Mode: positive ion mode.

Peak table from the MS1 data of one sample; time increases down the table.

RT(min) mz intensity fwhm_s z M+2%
2.15 442.229 5.4e3 2 - -
2.15 169.046 4.7e3 136 - -
2.15 450.264 1.6e4 2 2 -
2.15 424.197 1.3e4 2 2 -
2.15 461.252 7.0e3 2 2 -
2.15 351.564 5.6e3 2 2 -
2.15 345.251 4.6e3 2 - -
2.16 229.118 5.2e3 2 - -
2.16 201.123 7.4e3 3 - -
2.16 407.175 5.7e3 2 2 -
2.17 431.537 1.2e4 2 3 -
2.17 635.804 6.8e3 2 2 -
2.17 263.154 6.4e3 3 2 -
2.17 176.555 5.6e3 91 - -
2.17 333.213 6.0e3 2 - -
2.17 533.329 4.4e3 2 - -
2.17 232.154 4.4e3 3 - -
2.18 390.204 9.2e3 1 3 -
2.18 185.023 7.6e3 69 - -
2.18 506.465 4.9e3 2 - -
2.18 329.198 4.6e3 2 2 -
2.18 314.195 4.1e3 3 2 -
2.18 243.133 3.6e3 2 - -
2.18 419.875 3.6e3 2 - -
2.19 408.885 1.8e4 2 3 -
2.19 272.936 7.0e3 3 - -
2.19 355.672 4.7e3 2 2 -
2.19 302.414 4.2e3 2 - -
2.19 349.144 7.2e3 3 2 -
2.19 218.151 7.1e3 4 - -
2.19 284.168 6.7e3 3 - -
2.19 345.199 4.0e3 2 - -
2.19 612.822 4.0e3 2 2 -
2.20 207.110 1.7e4 2 1 -
2.20 384.556 7.1e3 2 3 -
2.20 611.281 5.4e3 3 2 -
2.20 378.216 4.4e3 2 3 -
2.20 420.505 3.8e3 2 3 -
2.20 201.044 8.0e3 2 - -
2.20 389.239 7.1e3 2 - -
2.20 98.536 4.0e3 2 - -
2.20 309.181 3.7e3 3 3 -
2.21 408.935 7.6e3 2 2 -
2.21 433.562 6.3e3 2 3 -
2.21 409.184 5.8e3 2 - -
2.21 544.909 4.2e3 2 3 -
2.22 334.162 5.5e3 3 - -
2.22 419.700 4.2e3 2 - -
2.22 297.169 2.0e4 2 2 -
2.22 482.757 9.4e3 2 2 -
2.22 403.565 6.3e3 2 - -
2.22 228.100 5.6e3 2 - -
2.23 391.692 4.4e3 2 - -
2.23 198.938 3.5e3 2 - -
2.24 257.975 6.6e3 3 - -
2.24 485.357 6.2e3 2 - -
2.24 218.974 4.8e3 7 - -
2.24 455.218 3.7e3 2 - -
2.24 621.759 3.6e3 2 - -
2.25 142.977 2.3e4 25 - -
2.25 426.711 5.3e3 2 - -
2.26 232.927 6.0e3 9 - -
2.26 515.784 5.0e3 2 2 -
2.26 380.210 4.0e3 2 - -
2.26 526.771 4.0e3 2 - -
2.26 218.151 7.1e3 62 - -
2.26 270.191 5.3e3 3 - -
2.26 378.736 3.8e3 2 2 -
2.27 229.155 1.1e4 2 - -
2.27 364.717 5.3e3 2 - -
2.27 545.286 4.7e3 2 1 -
2.27 147.036 3.6e3 15 - -
2.27 462.224 1.1e4 2 - -
2.27 476.759 8.0e3 2 2 -
2.27 318.177 7.4e3 2 3 -
2.27 272.936 7.3e3 7 - -
2.27 279.096 7.3e3 3 1 -
2.27 373.722 5.2e3 2 - -
2.27 218.977 4.5e3 4 - -
2.28 454.738 4.6e3 2 - -
2.29 340.685 7.2e3 3 - -
2.29 232.930 6.2e3 3 - -
2.29 500.921 5.4e3 2 3 -
2.29 523.685 4.1e3 2 - -
2.29 561.274 3.9e3 2 - -
2.29 659.328 3.6e3 3 - -
2.29 255.010 3.5e3 14 - -
2.29 636.295 5.4e3 2 2 -
2.29 544.293 4.2e3 2 - -
2.29 647.285 4.0e3 2 2 -
2.29 446.262 4.0e3 4 - -
2.30 136.062 1.8e4 2 - -
2.30 239.149 1.4e4 2 - -
2.30 262.133 1.2e4 1 - -
2.30 503.618 5.7e3 1 3 -
2.30 382.209 4.4e3 2 - -
2.30 607.746 3.8e3 2 2 -
2.30 378.220 3.5e3 2 - -
2.30 364.957 1.0e4 2 2 -
2.30 277.103 5.1e3 3 - -
2.30 544.056 4.8e3 3 - -
2.30 543.809 3.8e3 2 - -
2.31 477.256 9.7e3 2 3 -
2.31 330.203 6.9e3 2 - -
2.31 399.232 6.3e3 2 1 -
2.31 486.607 5.1e3 2 - -
2.31 571.062 4.2e3 2 - -
2.31 408.737 3.6e3 2 - -
2.31 375.188 9.4e3 2 1 -
2.31 230.141 5.4e3 5 - -
2.31 463.994 4.4e3 2 - -
2.32 393.971 7.9e3 2 2 -
2.32 524.959 7.3e3 2 3 -
2.32 394.223 7.2e3 2 - -
2.32 463.741 4.5e3 2 - -
2.32 453.584 4.4e3 3 3 -
2.32 371.199 4.0e3 2 - -
2.32 351.203 3.7e3 2 2 -
2.32 589.297 6.4e3 2 2 -
2.32 443.763 5.6e3 2 2 -
2.32 453.580 3.6e3 3 3 -
2.33 346.220 1.5e4 2 - -
2.33 434.570 6.9e3 2 3 -
2.33 348.177 4.6e3 3 - -
2.33 227.081 1.4e4 2 - -
2.33 229.155 9.4e3 3 - -
2.33 243.044 7.8e3 2 - -
2.33 160.075 5.7e3 2 - -
2.33 460.923 5.5e3 2 - -
2.34 159.092 2.9e4 2 - -
2.34 188.318 2.6e4 1 - -
2.34 132.081 2.4e4 2 1 -
2.34 117.058 2.4e4 2 - -
2.34 115.055 2.0e4 2 - -
2.34 227.078 1.6e4 2 - -
2.34 130.066 1.5e4 2 - -
2.34 142.065 1.4e4 2 - -
2.34 498.467 1.2e4 2 - -
2.34 505.654 1.1e4 3 - -
2.34 443.246 1.0e4 3 - -
2.34 306.040 8.6e3 2 - -
2.34 829.095 7.3e3 2 3 -
2.34 505.857 6.9e3 2 - -
2.34 373.002 6.0e3 2 - -
2.34 493.289 5.6e3 2 2 -
2.34 447.132 4.8e3 1 - -
2.34 341.013 4.1e3 2 - -
2.34 91.054 4.0e3 2 - -
2.34 498.665 3.9e3 2 - -
2.34 302.081 3.6e3 2 - -
2.34 497.863 2.3e4 2 1 -
2.34 498.265 2.1e4 2 - -
2.34 622.828 2.0e4 2 - -
2.34 289.049 1.7e4 2 - -
2.34 442.996 1.3e4 3 2 -
2.34 443.241 1.1e4 3 - -
2.34 329.195 9.9e3 3 3 -
2.34 505.453 9.1e3 3 - -
2.34 631.563 7.9e3 2 2 -
2.34 452.480 4.6e3 2 - -
2.34 506.060 4.3e3 3 - -
2.35 416.252 1.7e4 2 2 -
2.35 631.817 9.3e3 3 2 -
2.35 279.092 8.3e3 6 - -
2.35 389.203 5.9e3 2 - -
2.35 506.052 3.7e3 3 - -
2.35 590.316 2.9e4 3 - -
2.35 472.451 9.7e3 2 - -
2.35 366.184 8.7e3 2 3 -
2.35 439.240 6.8e3 3 3 -
2.35 472.655 6.7e3 2 - -
2.35 590.812 6.5e3 3 - -
2.35 654.336 6.5e3 2 2 -
2.35 654.593 6.4e3 3 - -
2.35 480.241 4.3e3 3 - -
2.35 390.543 3.6e3 3 3 -
2.36 590.063 1.5e4 2 2 -
2.36 472.254 8.1e3 2 - -
2.36 472.661 7.0e3 3 - -
2.36 708.105 6.9e3 3 2 -
2.36 654.343 5.9e3 3 2 -
2.36 547.637 5.0e3 2 3 -
2.36 567.091 4.9e3 2 - -
2.36 236.070 4.8e3 8 - -
2.36 654.091 4.8e3 2 - -
2.36 401.247 4.4e3 2 - -
2.36 548.774 4.3e3 2 2 -
2.36 599.549 4.2e3 2 2 -
2.36 512.069 3.6e3 2 - -
2.36 567.295 3.5e3 3 - -
2.37 708.365 9.2e3 3 - -
2.37 566.895 6.6e3 3 - -
2.37 639.835 6.3e3 2 2 -
2.37 640.083 6.2e3 3 - -
2.37 566.693 5.5e3 2 - -
2.37 512.471 4.0e3 2 - -
2.37 708.869 3.9e3 3 - -
2.37 523.676 3.6e3 3 - -
2.37 405.604 5.3e3 2 2 -
2.37 378.641 5.3e3 2 - -
2.38 410.227 1.1e4 2 1 -
2.38 441.333 1.1e4 2 - -
2.38 577.261 8.8e3 2 1 -
2.38 221.172 8.7e3 2 - -
2.38 512.276 6.7e3 3 - -
2.38 335.857 6.4e3 2 3 -
2.38 297.168 4.3e3 3 - -
2.38 471.247 3.8e3 4 - -
2.38 658.840 1.8e4 3 2 -
2.38 484.742 1.8e4 2 2 -
2.38 484.993 1.8e4 2 - -
2.38 476.006 1.2e4 3 - -
2.38 645.984 8.4e3 2 3 -
2.38 291.667 4.5e3 2 - -
2.38 485.492 4.3e3 2 - -
2.38 236.999 4.2e3 2 - -
2.38 494.481 4.0e3 2 - -
2.38 494.227 3.6e3 2 - -
2.39 709.700 6.1e3 2 3 -
2.39 435.237 5.7e3 6 - -
2.39 682.042 5.2e3 2 3 -
2.39 435.485 4.9e3 2 - -
2.39 718.377 4.6e3 2 3 -
2.39 542.269 4.3e3 3 - -
2.39 532.780 1.5e4 2 - -
2.39 532.530 1.3e4 2 2 -
2.39 509.608 1.1e4 2 3 -
2.39 534.289 4.5e3 1 3 -
2.39 533.281 4.3e3 3 - -
2.39 507.266 4.1e3 3 - -
2.39 542.018 3.6e3 2 2 -
2.40 443.239 1.3e4 2 2 -
2.40 507.515 5.3e3 3 2 -
2.40 452.974 4.1e3 3 - -
2.40 443.488 1.3e4 2 - -
2.40 448.255 1.3e4 2 - -
2.40 590.982 1.2e4 2 - -
2.40 459.244 1.1e4 2 - -
2.40 456.234 9.7e3 2 - -
2.40 304.493 8.4e3 2 3 -
2.40 594.808 7.4e3 5 2 -
2.40 873.511 7.1e3 2 1 -
2.40 591.314 6.4e3 3 - -
2.40 448.750 6.4e3 2 - -
2.40 507.768 5.5e3 2 - -
2.40 692.040 4.8e3 2 3 -
2.40 452.725 4.7e3 2 - -
2.40 500.764 3.9e3 3 - -
2.41 564.797 7.0e3 3 - -
2.41 521.287 6.6e3 2 2 -
2.41 565.044 6.6e3 2 - -
2.41 488.731 4.8e3 3 2 -
2.41 493.013 4.7e3 2 - -
2.41 419.895 3.9e3 3 3 -
2.41 493.260 3.9e3 3 - -
2.41 456.742 3.8e3 2 - -
2.41 341.860 3.6e3 4 3 -
2.41 590.052 1.3e4 3 - -
2.41 561.283 6.4e3 3 2 -
2.41 472.926 6.0e3 3 3 -
2.41 564.789 5.7e3 3 2 -
2.41 786.737 4.6e3 2 - -
2.41 500.517 4.2e3 2 - -
2.41 599.791 4.1e3 2 - -
2.41 599.539 3.5e3 2 2 -
2.42 261.143 1.2e4 2 - -
2.42 390.189 6.5e3 2 - -
2.42 590.802 5.2e3 3 - -
2.42 411.814 5.1e3 2 - -
2.42 411.614 5.0e3 2 - -
2.42 514.269 4.7e3 3 - -
2.42 466.922 4.7e3 2 - -
2.42 412.013 3.8e3 2 - -
2.42 272.933 7.5e3 3 - -
2.42 442.557 5.6e3 2 3 -
2.42 820.928 4.3e3 2 - -
2.42 389.879 3.5e3 2 - -
2.43 547.622 3.0e4 2 - -
2.43 487.258 9.1e3 2 2 -
2.43 362.192 7.9e3 2 - -
2.43 558.286 6.8e3 3 - -
2.43 378.631 6.8e3 2 - -
2.43 718.302 6.6e3 2 - -
2.43 560.268 5.4e3 3 - -
2.43 420.709 5.3e3 3 - -
2.43 487.506 8.0e3 2 - -
2.43 288.169 5.8e3 3 - -
2.43 257.975 5.4e3 3 - -
2.43 326.174 4.9e3 2 2 -
2.44 283.175 2.6e4 3 - -
2.44 558.042 5.3e3 3 2 -
2.44 300.200 4.8e3 2 - -
2.44 441.750 3.8e3 1 - -
2.44 362.637 2.0e4 2 2 -
2.44 139.018 9.5e3 231 - -
2.44 232.927 6.3e3 6 - -
2.44 586.292 4.6e3 3 2 -
2.44 441.498 3.9e3 2 - -
2.45 504.937 1.6e4 2 1 -
2.45 529.788 8.6e3 2 2 -
2.45 505.609 6.2e3 2 - -
2.45 513.263 6.1e3 2 - -
2.45 155.155 6.1e3 2 - -
2.45 316.212 6.9e3 2 - -
2.45 361.677 5.3e3 2 - -
2.46 291.786 6.2e3 2 - -
2.46 231.907 5.8e3 4 - -
2.46 622.310 4.7e3 3 2 -
2.46 418.197 2.4e4 2 2 -
2.46 279.092 7.5e3 4 - -
2.46 118.123 5.5e3 7 - -
2.46 434.875 5.1e3 2 - -
2.46 437.170 5.0e3 2 - -
2.46 236.999 4.5e3 5 - -
2.47 491.760 7.5e3 2 - -
2.47 560.599 7.3e3 2 3 -
2.47 821.414 5.1e3 2 2 -
2.48 470.723 9.0e3 2 - -
2.48 420.700 6.8e3 2 - -
2.48 469.773 6.4e3 2 2 -
2.48 420.951 5.0e3 2 - -
2.48 492.255 4.2e3 2 - -
2.48 301.120 8.9e3 4 1 -
2.49 424.898 7.4e3 3 1 21
2.49 458.553 7.4e3 2 - -
2.49 218.977 4.7e3 14 - -
2.49 477.560 4.7e3 2 3 -
2.49 517.911 4.2e3 4 - -
2.49 757.395 3.7e3 2 2 -
2.50 760.881 2.9e4 3 2 -
2.50 174.022 2.0e4 3 1 -
2.50 505.270 1.7e4 5 3 -
2.50 779.854 1.4e4 3 2 -
2.50 384.775 1.3e4 2 2 -
2.50 532.891 7.0e3 3 3 -
2.50 507.597 7.0e3 3 3 -
2.50 591.277 5.4e3 2 2 -
2.50 128.019 1.6e4 208 - -
2.50 771.870 1.0e4 3 2 -
2.50 514.917 7.4e3 3 3 -
2.50 222.150 5.7e3 2 - -
2.50 399.922 5.6e3 3 - -
2.50 527.898 3.6e3 2 - -
2.51 352.221 1.3e4 1 - -
2.51 545.870 8.1e3 2 - -
2.51 545.668 7.0e3 2 - -
2.51 545.469 6.3e3 2 - -
2.51 546.071 4.3e3 2 - -
2.51 681.831 4.0e3 2 2 -
2.51 430.227 3.9e3 2 - -
2.51 269.126 1.6e4 2 - -
2.51 188.070 5.3e3 2 - -
2.51 344.182 4.7e3 2 - -
2.51 443.575 3.5e3 2 3 -
2.52 198.941 1.9e4 1 - -
2.52 188.920 1.5e4 2 - -
2.52 285.102 1.4e4 2 - -
2.52 120.081 1.1e4 2 - -
2.52 216.950 5.5e3 1 - -
2.52 585.375 1.0e4 2 - -
2.52 272.936 8.1e3 6 - -
2.52 305.700 5.2e3 4 2 -
2.52 167.549 5.0e3 188 - -
2.52 236.070 4.7e3 6 - -
2.52 597.302 4.4e3 2 3 -
2.53 392.927 1.1e4 2 - -
2.53 364.220 7.0e3 2 2 -
2.53 523.234 1.6e4 2 3 -
2.53 392.679 1.3e4 2 2 -
2.53 765.371 1.3e4 2 2 -
2.53 535.882 4.4e3 2 - -
2.53 518.247 3.7e3 5 3 -
2.54 236.999 4.5e3 3 - -
2.54 437.754 4.1e3 2 2 -
2.54 560.256 1.7e4 2 3 -
2.54 396.876 8.4e3 2 3 -
2.54 588.527 6.6e3 2 2 -
2.54 839.874 5.5e3 3 2 -
2.54 572.905 3.8e3 2 3 -
2.55 820.899 1.2e4 2 2 -
2.55 130.159 7.9e3 3 - -
2.55 507.284 7.6e3 2 2 -
2.55 588.776 6.8e3 2 2 -
2.55 831.892 4.1e3 2 2 -
2.55 547.607 3.7e3 2 3 -
2.55 405.226 3.7e3 2 3 -
2.55 528.265 3.7e3 3 - -
2.56 344.227 2.0e4 3 1 -
2.56 147.036 3.8e3 17 - -
2.56 365.157 5.3e3 2 - -
2.56 629.979 3.5e3 3 3 -
2.57 464.848 1.1e4 2 - -
2.57 637.307 9.1e3 2 3 -
2.57 464.645 8.6e3 2 - -
2.57 465.043 6.8e3 2 - -
2.57 346.138 6.7e3 2 2 -
2.57 580.805 6.4e3 2 2 -
2.57 415.561 5.7e3 2 - -
2.57 465.248 4.5e3 2 - -
2.57 581.056 4.5e3 2 - -
